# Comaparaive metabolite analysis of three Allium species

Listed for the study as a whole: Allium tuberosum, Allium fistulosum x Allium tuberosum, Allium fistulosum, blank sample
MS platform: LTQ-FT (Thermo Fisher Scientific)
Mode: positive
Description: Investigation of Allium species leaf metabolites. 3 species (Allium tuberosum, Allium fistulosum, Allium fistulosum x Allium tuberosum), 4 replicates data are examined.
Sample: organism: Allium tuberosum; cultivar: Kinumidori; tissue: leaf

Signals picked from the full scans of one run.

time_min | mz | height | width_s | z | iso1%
47.44 | 704.489 | 6.5e4 | 12 | 1 | 28
47.44 | 741.529 | 2.4e4 | 59 | - | -
47.47 | 757.468 | 3.3e4 | 55 | - | -
47.49 | 376.032 | 5.0e4 | 11 | - | -
47.49 | 810.940 | 2.2e4 | 9 | - | -
47.49 | 1279.211 | 1.4e4 | 9 | - | -
47.52 | 378.029 | 4.2e4 | 18 | - | -
47.52 | 537.142 | 3.9e4 | 41 | 1 | 34
47.52 | 541.283 | 3.3e4 | 47 | - | -
47.52 | 758.555 | 3.1e4 | 46 | - | -
47.52 | 818.416 | 1.9e4 | 59 | - | -
47.52 | 1140.700 | 1.9e4 | 54 | - | -
47.52 | 641.272 | 1.8e4 | 9 | - | -
47.52 | 611.159 | 1.7e4 | 60 | - | -
47.52 | 628.185 | 1.5e4 | 12 | - | -
47.54 | 469.355 | 6.0e4 | 109 | - | -
47.54 | 811.924 | 6.0e4 | 246 | - | -
47.54 | 906.553 | 1.9e4 | 11 | - | -
47.54 | 716.509 | 1.8e4 | 54 | - | -
47.57 | 610.296 | 3.5e4 | 37 | - | -
47.57 | 298.275 | 3.5e4 | 12 | - | -
47.57 | 460.416 | 2.3e4 | 64 | - | -
47.57 | 707.438 | 1.7e4 | 15 | - | -
47.57 | 758.589 | 1.6e4 | 41 | - | -
47.57 | 1495.663 | 1.5e4 | 20 | - | -
47.59 | 554.169 | 3.3e4 | 114 | - | -
47.59 | 540.940 | 2.9e4 | 24 | - | -
47.59 | 540.147 | 1.5e4 | 52 | - | -
47.62 | 249.206 | 2.6e4 | 37 | - | -
47.62 | 466.128 | 2.5e4 | 145 | - | -
47.67 | 723.147 | 1.7e4 | 27 | - | -
47.67 | 643.243 | 1.4e4 | 7 | - | -
47.69 | 621.273 | 2.2e4 | 22 | - | -
47.72 | 981.270 | 3.2e4 | 10 | 1 | 70
47.72 | 810.880 | 2.3e4 | 22 | - | -
47.72 | 464.125 | 2.2e4 | 56 | - | -
47.72 | 470.358 | 2.0e4 | 134 | - | -
47.72 | 602.441 | 2.0e4 | 12 | - | -
47.72 | 1126.694 | 1.5e4 | 12 | - | -
47.77 | 463.138 | 4.3e4 | 24 | - | -
47.77 | 519.133 | 1.5e4 | 10 | - | -
47.79 | 617.422 | 9.2e4 | 89 | - | -
47.79 | 463.126 | 6.6e4 | 27 | 1 | 28
47.79 | 603.434 | 4.0e4 | 36 | - | -
47.79 | 280.249 | 1.9e4 | 19 | - | -
47.79 | 601.448 | 1.4e4 | 58 | - | -
47.82 | 1123.721 | 1.8e4 | 21 | - | -
47.82 | 311.995 | 1.7e4 | 47 | - | -
47.82 | 758.473 | 1.6e4 | 21 | - | -
47.84 | 811.405 | 3.0e4 | 40 | - | -
47.87 | 568.193 | 6.1e4 | 168 | - | -
47.87 | 1111.133 | 2.3e4 | 15 | 2 | 85
47.89 | 618.425 | 3.9e4 | 68 | - | -
47.89 | 537.160 | 2.4e4 | 97 | - | -
47.89 | 614.166 | 1.9e4 | 16 | - | -
47.89 | 466.128 | 1.7e4 | 12 | - | -
47.89 | 615.407 | 1.7e4 | 55 | - | -
47.92 | 609.294 | 1.1e5 | 97 | - | -
47.92 | 537.143 | 4.3e4 | 221 | - | -
47.92 | 601.437 | 4.1e4 | 24 | - | -
47.92 | 810.437 | 3.2e4 | 144 | - | -
47.92 | 538.157 | 2.4e4 | 264 | - | -
47.92 | 718.229 | 1.7e4 | 28 | - | -
47.94 | 464.125 | 2.1e4 | 18 | - | -
47.94 | 600.421 | 2.0e4 | 51 | - | -
47.94 | 619.438 | 1.5e4 | 16 | - | -
47.97 | 601.417 | 8.6e4 | 48 | 1 | 46
47.97 | 465.122 | 1.4e4 | 33 | - | -
47.99 | 602.441 | 2.0e4 | 12 | - | -
47.99 | 810.454 | 1.7e4 | 15 | - | -
48.02 | 583.417 | 5.3e4 | 15 | 1 | 53
48.02 | 599.400 | 1.6e4 | 71 | - | -
48.04 | 784.595 | 3.5e4 | 199 | - | -
48.04 | 569.192 | 1.7e4 | 84 | - | -
48.04 | 743.195 | 1.6e4 | 33 | - | -
48.07 | 480.159 | 4.7e4 | 82 | - | -
48.09 | 345.283 | 2.0e4 | 86 | - | -
48.09 | 810.373 | 1.9e4 | 27 | - | -
48.09 | 758.589 | 1.6e4 | 31 | - | -
48.12 | 686.189 | 1.9e4 | 24 | - | -
48.12 | 279.160 | 1.9e4 | 10 | - | -
48.12 | 371.157 | 1.6e4 | 19 | - | -
48.12 | 717.514 | 1.5e4 | 49 | - | -
48.12 | 667.165 | 1.5e4 | 89 | - | -
48.14 | 539.148 | 4.4e4 | 418 | - | -
48.14 | 382.030 | 3.1e4 | 22 | - | -
48.14 | 609.314 | 1.7e4 | 42 | - | -
48.14 | 758.549 | 1.6e4 | 10 | - | -
48.19 | 308.001 | 4.0e4 | 95 | - | -
48.19 | 740.462 | 3.1e4 | 13 | 1 | 40
48.19 | 716.510 | 2.6e4 | 45 | - | -
48.19 | 561.381 | 2.5e4 | 12 | - | -
48.19 | 465.135 | 1.8e4 | 33 | - | -
48.19 | 540.939 | 1.7e4 | 19 | - | -
48.21 | 705.424 | 4.9e4 | 13 | - | -
48.21 | 782.502 | 3.0e4 | 114 | 1 | 59
48.24 | 1253.541 | 1.6e4 | 37 | - | -
48.26 | 383.259 | 3.4e4 | 11 | - | -
48.26 | 783.610 | 2.5e4 | 112 | - | -
48.29 | 687.186 | 1.6e4 | 25 | - | -
48.31 | 464.124 | 2.3e4 | 18 | - | -
48.36 | 541.283 | 3.7e4 | 66 | - | -
48.36 | 1390.794 | 1.8e4 | 77 | - | -
48.39 | 611.170 | 9.2e4 | 369 | - | -
48.39 | 820.530 | 1.8e4 | 68 | - | -
48.42 | 308.001 | 4.3e4 | 18 | - | -
48.44 | 784.563 | 3.1e4 | 126 | - | -
48.44 | 716.510 | 2.4e4 | 23 | - | -
48.44 | 464.125 | 2.0e4 | 36 | - | -
48.44 | 786.606 | 1.8e4 | 48 | - | -
48.47 | 465.128 | 9.7e4 | 227 | - | -
48.47 | 600.413 | 1.9e4 | 27 | - | -
48.47 | 1391.799 | 1.5e4 | 54 | - | -
48.47 | 599.401 | 1.4e4 | 32 | - | -
48.49 | 1141.628 | 1.5e4 | 23 | - | -
48.52 | 610.296 | 2.9e4 | 14 | - | -
48.52 | 628.185 | 2.3e4 | 125 | - | -
48.52 | 810.890 | 1.8e4 | 23 | - | -
48.52 | 723.147 | 1.7e4 | 24 | - | -
48.54 | 651.413 | 6.2e4 | 27 | 1 | 44
48.54 | 686.451 | 3.4e4 | 28 | - | -
48.54 | 756.541 | 2.1e4 | 12 | - | -
48.57 | 772.480 | 9.1e4 | 12 | 1 | 44
48.57 | 381.037 | 4.7e4 | 45 | - | -
48.57 | 463.138 | 4.6e4 | 40 | - | -
48.59 | 1078.892 | 2.2e4 | 7 | 3 | 130
48.59 | 376.050 | 1.9e4 | 13 | - | -
48.59 | 810.956 | 1.7e4 | 16 | - | -
48.62 | 1066.208 | 1.7e4 | 12 | - | -
48.64 | 1066.244 | 7.1e4 | 18 | 3 | 170
48.64 | 378.029 | 5.2e4 | 114 | - | -
48.64 | 309.998 | 4.0e4 | 108 | - | -
48.64 | 782.606 | 3.9e4 | 127 | - | -
48.64 | 382.030 | 3.0e4 | 48 | - | -
48.64 | 553.263 | 1.6e4 | 13 | - | -
48.67 | 814.527 | 4.9e4 | 12 | 1 | 45
48.74 | 716.541 | 2.0e4 | 36 | - | -
48.74 | 280.249 | 1.9e4 | 57 | - | -
48.74 | 389.113 | 1.7e4 | 31 | - | -
48.76 | 463.126 | 6.6e4 | 91 | - | -
48.76 | 697.456 | 3.3e4 | 15 | - | -
48.79 | 1390.855 | 8.9e4 | 118 | 1 | 90
48.79 | 538.150 | 7.1e4 | 478 | - | -
48.79 | 266.233 | 2.5e4 | 25 | - | -
48.79 | 718.533 | 2.5e4 | 73 | - | -
48.81 | 309.998 | 3.4e4 | 16 | - | -
48.84 | 716.510 | 2.6e4 | 72 | - | -
48.84 | 812.425 | 1.9e4 | 27 | - | -
48.84 | 782.626 | 1.5e4 | 22 | - | -
48.89 | 650.442 | 5.3e4 | 15 | 1 | 39
48.89 | 249.206 | 2.0e4 | 6 | - | -
48.89 | 797.167 | 1.9e4 | 32 | - | -
48.91 | 569.193 | 1.6e4 | 24 | - | -
48.94 | 608.395 | 3.2e4 | 13 | 1 | 37
48.94 | 758.590 | 1.8e4 | 51 | - | -
48.94 | 1391.915 | 1.6e4 | 40 | - | -
48.94 | 631.193 | 1.5e4 | 22 | - | -
48.94 | 1391.797 | 1.4e4 | 50 | - | -
48.99 | 1392.863 | 3.4e4 | 80 | - | -
48.99 | 464.125 | 2.0e4 | 19 | - | -
48.99 | 540.940 | 1.8e4 | 55 | - | -
48.99 | 810.890 | 1.7e4 | 13 | - | -
48.99 | 704.226 | 1.5e4 | 40 | - | -
49.01 | 371.102 | 3.0e4 | 132 | - | -
49.03 | 611.159 | 1.9e4 | 121 | - | -
49.03 | 237.188 | 1.4e4 | 15 | - | -
49.06 | 308.001 | 4.3e4 | 50 | - | -
49.06 | 611.277 | 1.5e4 | 25 | - | -
49.08 | 754.478 | 2.2e4 | 18 | - | -
49.11 | 309.998 | 3.7e4 | 10 | - | -
49.11 | 719.441 | 3.2e4 | 15 | - | -
49.11 | 1139.729 | 1.8e4 | 150 | - | -
49.13 | 465.129 | 8.8e4 | 90 | - | -
49.13 | 743.196 | 1.5e4 | 31 | - | -
49.16 | 1095.866 | 1.8e4 | 48 | - | -
49.18 | 714.474 | 2.3e4 | 16 | - | -
49.18 | 757.577 | 2.3e4 | 24 | - | -
49.18 | 345.283 | 1.6e4 | 53 | - | -
49.23 | 702.474 | 1.1e5 | 13 | 1 | 37
49.23 | 377.043 | 9.2e4 | 7 | - | -
49.23 | 717.529 | 8.9e4 | 203 | - | -
49.23 | 758.562 | 5.4e4 | 106 | - | -
49.23 | 702.458 | 2.1e4 | 9 | - | -
49.26 | 756.542 | 9.4e4 | 125 | - | -
49.26 | 756.574 | 5.2e4 | 40 | - | -
49.26 | 464.125 | 1.9e4 | 6 | - | -
49.26 | 702.202 | 1.9e4 | 64 | - | -
49.26 | 1253.540 | 1.7e4 | 56 | - | -
49.26 | 608.271 | 1.6e4 | 40 | - | -
49.28 | 1364.839 | 7.1e4 | 116 | 1 | 98
49.28 | 311.995 | 2.0e4 | 15 | - | -
49.30 | 782.542 | 9.4e4 | 10 | - | -
49.33 | 381.036 | 4.6e4 | 13 | - | -
49.33 | 463.138 | 4.2e4 | 15 | - | -
49.33 | 371.102 | 3.2e4 | 17 | - | -
49.33 | 554.168 | 2.8e4 | 40 | - | -
49.33 | 1123.721 | 2.3e4 | 45 | - | -
49.33 | 864.273 | 2.2e4 | 60 | - | -
49.33 | 280.249 | 2.0e4 | 42 | - | -
49.33 | 644.209 | 1.7e4 | 51 | - | -
